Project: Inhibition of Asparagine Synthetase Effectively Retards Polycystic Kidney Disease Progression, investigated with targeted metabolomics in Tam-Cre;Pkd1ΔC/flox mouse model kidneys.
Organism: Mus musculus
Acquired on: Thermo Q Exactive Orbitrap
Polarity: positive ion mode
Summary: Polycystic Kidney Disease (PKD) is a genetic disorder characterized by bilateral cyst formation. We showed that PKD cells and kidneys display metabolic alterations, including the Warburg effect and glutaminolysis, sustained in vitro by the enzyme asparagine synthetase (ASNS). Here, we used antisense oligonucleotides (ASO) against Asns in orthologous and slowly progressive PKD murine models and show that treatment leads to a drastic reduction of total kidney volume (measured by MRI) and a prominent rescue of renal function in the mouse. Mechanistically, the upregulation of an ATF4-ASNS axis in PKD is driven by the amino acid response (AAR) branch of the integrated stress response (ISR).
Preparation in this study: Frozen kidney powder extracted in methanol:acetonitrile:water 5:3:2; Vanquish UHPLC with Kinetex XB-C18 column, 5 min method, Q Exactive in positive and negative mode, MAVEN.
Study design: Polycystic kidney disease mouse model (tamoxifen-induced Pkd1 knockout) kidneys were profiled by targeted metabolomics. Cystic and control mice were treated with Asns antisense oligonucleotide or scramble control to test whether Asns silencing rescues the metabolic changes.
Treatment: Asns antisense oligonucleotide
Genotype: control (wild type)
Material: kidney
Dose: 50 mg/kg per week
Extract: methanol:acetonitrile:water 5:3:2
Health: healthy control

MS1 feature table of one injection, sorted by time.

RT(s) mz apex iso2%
138 144.982 6.1e5 -
138 788.523 5.2e5 -
138 466.329 3.0e5 -
138 751.547 2.6e5 -
138 539.366 2.4e5 -
138 571.429 1.9e5 -
138 700.572 1.5e5 -
138 397.724 1.5e5 -
138 501.792 1.5e5 -
138 255.232 1.4e5 -
138 573.907 1.3e5 -
138 482.794 1.2e5 -
138 558.421 1.2e5 -
138 91.054 1.2e5 -
138 499.314 1.1e5 -
138 429.792 1.1e5 -
138 427.314 1.0e5 -
138 163.991 8.7e4 -
138 565.298 8.7e4 -
138 717.526 6.9e4 -
138 402.735 6.7e4 -
138 639.751 6.5e4 -
138 82.281 6.3e4 -
138 936.568 6.1e4 -
138 141.983 6.0e4 -
139 517.353 4.5e5 -
139 100.063 3.7e5 -
139 114.074 3.2e5 -
139 100.040 2.7e5 -
139 174.128 2.7e5 -
139 96.056 2.0e5 -
139 125.071 2.0e5 -
139 138.066 1.8e5 -
139 205.017 1.8e5 -
139 115.087 1.5e5 -
139 519.831 1.4e5 -
139 692.422 1.2e5 -
139 84.056 9.8e4 -
139 648.396 9.6e4 -
139 623.090 9.3e4 -
